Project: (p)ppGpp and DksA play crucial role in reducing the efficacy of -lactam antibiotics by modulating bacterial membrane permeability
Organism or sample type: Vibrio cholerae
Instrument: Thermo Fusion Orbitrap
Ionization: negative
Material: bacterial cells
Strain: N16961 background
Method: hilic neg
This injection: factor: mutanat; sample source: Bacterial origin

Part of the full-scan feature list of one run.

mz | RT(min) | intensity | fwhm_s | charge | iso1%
327.1636 | 0.91 | 3.1e4 | 9 | - | -
637.3623 | 0.94 | 4.4e4 | 7 | - | -
441.2530 | 0.94 | 4.3e4 | 9 | - | -
653.3020 | 0.94 | 4.2e4 | 11 | 1 | 34
153.8685 | 0.94 | 3.3e4 | 11 | - | -
395.1303 | 0.94 | 3.3e4 | 9 | - | -
155.8656 | 0.94 | 1.7e4 | 12 | - | -
657.4502 | 0.94 | 1.1e4 | 12 | - | -
132.9001 | 0.94 | 1.0e4 | 11 | - | -
404.2193 | 0.97 | 3.0e4 | 11 | - | -
731.4870 | 1.00 | 2.9e4 | 7 | - | -
277.1448 | 1.00 | 2.8e4 | 12 | - | -
761.4979 | 1.00 | 2.7e4 | 7 | - | -
815.4489 | 1.00 | 2.6e4 | 7 | - | -
803.4481 | 1.00 | 2.1e4 | 7 | - | -
248.0802 | 1.00 | 1.5e4 | 7 | - | -
257.1396 | 1.00 | 8.9e3 | 7 | - | -
311.2957 | 1.03 | 5.4e4 | 7 | - | -
210.9627 | 1.03 | 4.6e4 | 7 | - | -
337.2750 | 1.03 | 3.1e4 | 5 | - | -
793.4207 | 1.03 | 1.9e4 | 7 | - | -
285.2437 | 1.03 | 1.5e4 | 11 | - | -
327.2541 | 1.03 | 1.4e4 | 9 | - | -
321.0628 | 1.06 | 5.1e4 | 7 | - | -
195.1391 | 1.06 | 4.4e4 | 9 | - | -
295.2644 | 1.06 | 3.6e4 | 7 | - | -
309.2438 | 1.06 | 2.5e4 | 7 | - | -
426.2165 | 1.06 | 2.4e4 | 12 | - | -
257.2124 | 1.06 | 1.3e4 | 9 | - | -
795.5028 | 1.08 | 5.8e4 | 5 | - | -
757.1692 | 1.08 | 5.8e4 | 7 | - | -
447.1345 | 1.08 | 5.1e4 | 9 | - | -
273.2073 | 1.08 | 4.6e4 | 7 | - | -
91.0219 | 1.08 | 4.1e4 | 7 | - | -
93.0344 | 1.08 | 3.8e4 | 14 | - | -
314.0779 | 1.08 | 3.7e4 | 7 | - | -
445.3535 | 1.08 | 3.4e4 | 7 | - | -
467.2439 | 1.08 | 2.5e4 | 10 | - | -
315.0756 | 1.08 | 2.5e4 | 5 | - | -
388.2611 | 1.08 | 2.5e4 | 9 | - | -
299.2229 | 1.08 | 2.4e4 | 12 | - | -
388.2247 | 1.08 | 1.9e4 | 10 | - | -
518.3598 | 1.08 | 1.8e4 | 10 | - | -
472.2222 | 1.08 | 1.7e4 | 9 | - | -
102.0195 | 1.08 | 1.3e4 | 11 | - | -
309.1709 | 1.11 | 5.8e4 | 9 | - | -
224.0281 | 1.11 | 5.8e4 | 9 | - | -
358.2136 | 1.11 | 5.6e4 | 9 | - | -
100.6459 | 1.11 | 5.2e4 | 9 | - | -
376.1799 | 1.11 | 5.1e4 | 9 | - | -
372.3255 | 1.11 | 5.0e4 | 9 | - | -
824.4271 | 1.11 | 5.0e4 | 7 | - | -
221.1549 | 1.11 | 4.1e4 | 9 | - | -
287.2230 | 1.11 | 3.7e4 | 9 | - | -
407.1694 | 1.11 | 3.4e4 | 12 | - | -
289.1791 | 1.11 | 3.2e4 | 9 | - | -
225.0253 | 1.11 | 2.8e4 | 9 | - | -
249.1498 | 1.11 | 2.5e4 | 12 | - | -
283.2281 | 1.11 | 2.2e4 | 9 | - | -
255.1968 | 1.11 | 1.6e4 | 11 | - | -
529.2446 | 1.14 | 5.5e4 | 7 | - | -
436.6852 | 1.14 | 5.1e4 | 9 | - | -
108.9018 | 1.14 | 5.1e4 | 14 | - | -
431.8672 | 1.14 | 4.8e4 | 9 | - | -
110.8988 | 1.14 | 4.0e4 | 12 | - | -
313.2388 | 1.14 | 3.3e4 | 12 | - | -
225.1498 | 1.14 | 2.9e4 | 9 | - | -
589.2659 | 1.14 | 2.7e4 | 9 | - | -
158.0610 | 1.14 | 1.9e4 | 14 | - | -
82.9539 | 1.14 | 1.9e4 | 9 | - | -
227.1655 | 1.14 | 1.7e4 | 10 | - | -
223.1342 | 1.14 | 8.2e3 | 14 | - | -
163.0400 | 1.17 | 5.3e4 | 7 | - | -
139.1127 | 1.17 | 4.4e4 | 7 | - | -
149.0095 | 1.17 | 3.5e4 | 9 | - | -
373.1871 | 1.17 | 2.8e4 | 9 | - | -
199.8050 | 1.20 | 5.9e4 | 11 | - | -
445.1870 | 1.20 | 5.5e4 | 7 | - | -
209.1547 | 1.20 | 4.6e4 | 7 | - | -
135.0450 | 1.20 | 3.7e4 | 11 | - | -
267.1142 | 1.20 | 3.6e4 | 7 | - | -
126.0171 | 1.20 | 3.0e4 | 12 | - | -
135.8946 | 1.20 | 2.3e4 | 18 | - | -
177.0920 | 1.20 | 1.6e4 | 16 | - | -
286.1814 | 1.20 | 1.5e4 | 9 | - | -
150.0018 | 1.20 | 1.3e4 | 48 | - | -
155.0712 | 1.23 | 3.7e4 | 11 | - | -
113.0606 | 1.23 | 3.3e4 | 11 | - | -
285.2073 | 1.23 | 2.9e4 | 11 | - | -
215.1289 | 1.23 | 2.1e4 | 12 | - | -
201.1132 | 1.23 | 1.9e4 | 9 | - | -
315.2541 | 1.23 | 1.7e4 | 11 | - | -
870.5310 | 1.23 | 1.6e4 | 9 | - | -
141.0919 | 1.23 | 1.6e4 | 7 | - | -
129.0919 | 1.26 | 5.7e4 | 11 | - | -
177.0557 | 1.26 | 4.1e4 | 9 | - | -
317.1607 | 1.26 | 4.1e4 | 7 | - | -
185.0819 | 1.26 | 3.6e4 | 9 | - | -
305.1607 | 1.26 | 3.3e4 | 7 | - | -
185.1183 | 1.26 | 2.9e4 | 9 | - | -
